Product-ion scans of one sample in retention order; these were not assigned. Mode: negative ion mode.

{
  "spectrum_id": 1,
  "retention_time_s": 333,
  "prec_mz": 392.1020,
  "peak_mz": [88.040,199.072,170.045],
  "I": [100,37,7]
}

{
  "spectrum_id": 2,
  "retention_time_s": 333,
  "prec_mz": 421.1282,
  "peak_mz": [88.040,199.068,113.023],
  "I": [100,85,6]
}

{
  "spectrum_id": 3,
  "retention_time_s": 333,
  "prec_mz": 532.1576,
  "peak_mz": [199.068,88.040,310.094],
  "I": [100,18,4]
}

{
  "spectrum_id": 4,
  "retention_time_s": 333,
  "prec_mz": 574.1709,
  "peak_mz": [199.070,241.081,88.040,352.104],
  "I": [100,41,11,8]
}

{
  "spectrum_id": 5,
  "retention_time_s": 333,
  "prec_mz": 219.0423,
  "peak_mz": [63.961,64.970,130.057,108.011,88.041,71.016,128.033],
  "I": [100,36,36,35,34,6,6]
}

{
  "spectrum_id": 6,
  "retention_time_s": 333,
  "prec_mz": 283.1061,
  "peak_mz": [88.040,130.052],
  "I": [100,11]
}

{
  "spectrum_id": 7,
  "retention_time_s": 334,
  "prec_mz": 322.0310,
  "peak_mz": [211.002,88.041,78.960,138.978,130.051,96.971],
  "I": [100,42,17,10,6,5]
}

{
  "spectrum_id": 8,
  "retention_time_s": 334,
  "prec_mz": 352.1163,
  "peak_mz": [88.040,130.054,199.072,211.000,241.079,112.052],
  "I": [100,40,10,8,7,5]
}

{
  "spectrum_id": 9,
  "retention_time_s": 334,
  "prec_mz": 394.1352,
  "peak_mz": [88.041,130.060,199.066,241.090,283.113,112.049,241.016,265.096],
  "I": [100,78,25,20,11,9,6,4]
}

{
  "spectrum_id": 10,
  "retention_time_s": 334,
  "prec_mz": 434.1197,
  "peak_mz": [88.040,211.002,199.068,130.060,241.081,170.045,241.009,212.001,322.019,323.026],
  "I": [100,43,42,36,22,21,7,5,5,5]
}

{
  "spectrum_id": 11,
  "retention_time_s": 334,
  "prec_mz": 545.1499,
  "peak_mz": [199.068,241.090,88.039,130.062,113.023,161.046,170.045,89.024,71.012,200.066,352.104,143.036,210.998,212.069,223.080,263.075,281.070,322.042,323.016,352.120,374.100],
  "I": [100,81,52,49,45,32,18,8,6,6,6,4,4,4,4,4,4,4,4,4,4]
}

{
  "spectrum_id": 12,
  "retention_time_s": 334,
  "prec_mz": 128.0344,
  "peak_mz": [88.040,42.003,45.996],
  "I": [100,20,20]
}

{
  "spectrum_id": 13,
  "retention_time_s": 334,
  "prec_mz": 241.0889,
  "peak_mz": [88.041,130.054],
  "I": [100,9]
}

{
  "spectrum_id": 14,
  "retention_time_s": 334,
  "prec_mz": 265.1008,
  "peak_mz": [88.039,130.051,112.052],
  "I": [100,22,5]
}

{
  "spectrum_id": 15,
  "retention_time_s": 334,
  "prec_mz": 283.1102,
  "peak_mz": [88.040,130.060],
  "I": [100,5]
}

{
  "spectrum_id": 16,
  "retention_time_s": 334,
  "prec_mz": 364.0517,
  "peak_mz": [210.998,88.040,78.964,138.983,96.972],
  "I": [100,24,15,5,5]
}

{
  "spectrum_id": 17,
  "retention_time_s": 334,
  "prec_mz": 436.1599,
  "peak_mz": [130.062,88.039,241.094,283.113,152.047,112.052,265.103,223.084,199.070,263.073],
  "I": [100,85,57,53,14,14,14,9,9,7]
}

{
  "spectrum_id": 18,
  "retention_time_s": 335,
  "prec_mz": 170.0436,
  "peak_mz": [88.040,59.014],
  "I": [100,12]
}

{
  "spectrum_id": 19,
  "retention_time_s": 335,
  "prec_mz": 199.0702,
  "peak_mz": [88.040],
  "I": [100]
}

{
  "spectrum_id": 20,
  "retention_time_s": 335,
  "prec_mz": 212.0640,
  "peak_mz": [88.040,78.962],
  "I": [100,4]
}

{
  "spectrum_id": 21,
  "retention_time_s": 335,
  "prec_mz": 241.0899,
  "peak_mz": [88.040,130.051],
  "I": [100,6]
}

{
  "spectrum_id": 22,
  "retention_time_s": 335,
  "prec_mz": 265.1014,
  "peak_mz": [88.039,130.051,112.051],
  "I": [100,13,11]
}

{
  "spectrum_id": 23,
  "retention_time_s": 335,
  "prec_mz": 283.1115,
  "peak_mz": [88.040,130.062],
  "I": [100,6]
}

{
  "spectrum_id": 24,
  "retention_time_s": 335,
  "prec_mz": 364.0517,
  "peak_mz": [211.000,135.028,88.040,130.063,138.982,78.957,75.007,96.969,112.055],
  "I": [100,20,18,9,8,7,7,5,4]
}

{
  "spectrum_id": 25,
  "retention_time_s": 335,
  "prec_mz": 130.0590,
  "peak_mz": [88.040,41.015],
  "I": [100,94]
}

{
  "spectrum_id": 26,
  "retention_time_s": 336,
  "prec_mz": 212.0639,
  "peak_mz": [88.040,130.047],
  "I": [100,4]
}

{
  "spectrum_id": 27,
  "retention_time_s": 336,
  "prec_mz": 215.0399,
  "peak_mz": [88.039,61.989],
  "I": [100,96]
}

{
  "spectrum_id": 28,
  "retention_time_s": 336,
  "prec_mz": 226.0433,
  "peak_mz": [88.040,72.991,45.001],
  "I": [100,67,6]
}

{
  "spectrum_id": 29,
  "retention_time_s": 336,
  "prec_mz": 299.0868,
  "peak_mz": [88.041,130.057],
  "I": [100,6]
}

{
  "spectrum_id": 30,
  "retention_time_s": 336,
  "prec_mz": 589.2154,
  "peak_mz": [283.113,241.090,130.062,88.040,265.103],
  "I": [100,27,27,17,13]
}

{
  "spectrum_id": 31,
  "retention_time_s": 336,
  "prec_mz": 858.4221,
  "peak_mz": [858.411,283.111,814.385,241.098,828.399,130.063,855.742,265.098,784.375,828.419,856.687],
  "I": [100,7,2,1,1,1,1,1,1,1,1]
}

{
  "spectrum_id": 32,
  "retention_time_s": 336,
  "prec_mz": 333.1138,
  "peak_mz": [88.039,180.068,202.051,78.985,130.062,163.040,180.028,175.072],
  "I": [100,38,19,16,7,7,7,5]
}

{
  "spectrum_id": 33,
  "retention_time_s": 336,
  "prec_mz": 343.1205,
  "peak_mz": [118.047,88.044,147.994,74.026,130.065,180.058,180.068,212.003,59.014,112.051,150.016,172.000,190.016,190.066,190.082,202.049,283.257],
  "I": [100,45,35,16,16,8,8,8,4,4,4,4,4,4,4,4,4]
}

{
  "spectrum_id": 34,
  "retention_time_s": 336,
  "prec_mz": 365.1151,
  "peak_mz": [88.040,130.063,241.090,112.048,152.042,199.066,223.082,212.001],
  "I": [100,49,11,7,7,6,6,4]
}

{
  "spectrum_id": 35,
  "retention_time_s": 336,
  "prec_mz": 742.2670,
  "peak_mz": [283.111,436.159,130.063,241.090,88.043,284.112,742.266],
  "I": [100,43,11,5,4,4,4]
}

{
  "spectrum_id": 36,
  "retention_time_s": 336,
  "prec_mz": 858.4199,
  "peak_mz": [858.419,814.393,283.113,436.159,828.407,855.733,754.366],
  "I": [100,5,4,1,1,1,1]
}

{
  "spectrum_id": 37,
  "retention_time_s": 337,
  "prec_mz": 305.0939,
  "peak_mz": [59.015,141.018,88.039,152.045,41.017,89.043],
  "I": [100,33,9,7,5,5]
}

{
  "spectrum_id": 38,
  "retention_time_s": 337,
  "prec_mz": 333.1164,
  "peak_mz": [88.039,180.071,155.047,202.055,130.057,180.026,78.984,63.964,130.047,137.039,155.059,163.036,291.089],
  "I": [100,56,16,16,13,13,10,6,6,6,6,6,6]
}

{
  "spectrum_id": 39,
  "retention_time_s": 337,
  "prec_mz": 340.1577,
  "peak_mz": [88.040,187.112,130.063,130.047,145.092,180.062,209.085],
  "I": [100,43,11,5,5,5,5]
}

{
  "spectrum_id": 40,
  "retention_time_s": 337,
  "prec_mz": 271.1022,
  "peak_mz": [88.043,118.049,74.026,119.036,130.049,130.063,89.021,89.042,90.025,128.033,145.060,210.994],
  "I": [100,44,39,13,13,13,6,6,6,6,6,6]
}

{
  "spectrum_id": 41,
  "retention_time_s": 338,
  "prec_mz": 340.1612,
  "peak_mz": [88.043,187.112,89.025,112.057,130.065,145.095,232.924,89.042,90.042,104.032,130.050,209.085],
  "I": [100,41,9,9,9,9,9,4,4,4,4,4]
}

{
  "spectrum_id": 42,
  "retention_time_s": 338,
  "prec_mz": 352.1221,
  "peak_mz": [88.040,130.065,199.074,147.072,241.081],
  "I": [100,13,11,9,5]
}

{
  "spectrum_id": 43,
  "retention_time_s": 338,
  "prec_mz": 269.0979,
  "peak_mz": [88.039,74.023,116.047,89.024,130.063,59.017,89.046,112.052,41.013,71.013,85.030,98.033,119.034,187.114],
  "I": [100,99,35,9,9,7,7,7,4,4,4,4,4,4]
}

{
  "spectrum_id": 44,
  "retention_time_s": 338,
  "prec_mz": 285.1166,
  "peak_mz": [88.040,90.043,89.044,74.030,130.060,112.057,131.062,132.061],
  "I": [100,45,38,10,8,6,4,4]
}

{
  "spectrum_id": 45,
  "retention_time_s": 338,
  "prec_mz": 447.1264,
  "peak_mz": [135.031,130.062,88.044,75.011,283.111],
  "I": [100,35,26,6,5]
}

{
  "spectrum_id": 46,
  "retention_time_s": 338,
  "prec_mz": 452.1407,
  "peak_mz": [130.063,135.029,88.044,241.083,283.108,112.052,152.043,199.066,199.078,223.075,283.134,141.020,188.020,265.086,265.107,284.112,299.090],
  "I": [100,57,53,41,41,17,17,17,17,17,17,8,8,8,8,8,8]
}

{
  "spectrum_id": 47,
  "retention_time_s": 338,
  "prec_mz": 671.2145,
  "peak_mz": [283.113,241.094,130.065,212.064,365.107,436.165,179.043,260.100,305.110,343.141,436.182,96.004,164.066,175.080,265.093,299.085,356.032,361.144,365.131,416.120,463.190],
  "I": [100,28,22,22,22,17,11,11,11,11,11,6,6,6,6,6,6,6,6,6,6]
}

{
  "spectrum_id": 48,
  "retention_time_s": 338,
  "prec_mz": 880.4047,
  "peak_mz": [283.108,806.364,776.348,836.348,880.402,130.062,788.379,807.382,850.385,850.435,212.066,241.085,365.099,365.117,436.159,671.180,777.359,788.312,820.346,820.378,832.363,837.377,862.397],
  "I": [100,49,37,28,28,19,19,19,19,19,9,9,9,9,9,9,9,9,9,9,9,9,9]
}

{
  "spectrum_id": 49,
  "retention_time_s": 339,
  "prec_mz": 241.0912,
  "peak_mz": [88.041,130.052],
  "I": [100,6]
}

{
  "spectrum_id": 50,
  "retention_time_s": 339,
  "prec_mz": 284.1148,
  "peak_mz": [88.040,89.044,130.062,131.065],
  "I": [100,41,6,4]
}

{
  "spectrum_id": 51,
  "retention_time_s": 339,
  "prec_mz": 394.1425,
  "peak_mz": [88.039,130.062,241.087,112.052,152.042,154.063,199.074,210.125,89.025,138.039,155.049,199.062,223.086,241.009,283.113,59.016,85.026,119.033,152.052,154.051,201.113,265.096,283.085,325.186,348.102],
  "I": [100,73,34,18,18,18,18,18,12,12,12,12,12,12,12,6,6,6,6,6,6,6,6,6,6]
}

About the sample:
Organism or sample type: Homo sapiens
MS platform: ABI Sciex 6600 TripleTOF
This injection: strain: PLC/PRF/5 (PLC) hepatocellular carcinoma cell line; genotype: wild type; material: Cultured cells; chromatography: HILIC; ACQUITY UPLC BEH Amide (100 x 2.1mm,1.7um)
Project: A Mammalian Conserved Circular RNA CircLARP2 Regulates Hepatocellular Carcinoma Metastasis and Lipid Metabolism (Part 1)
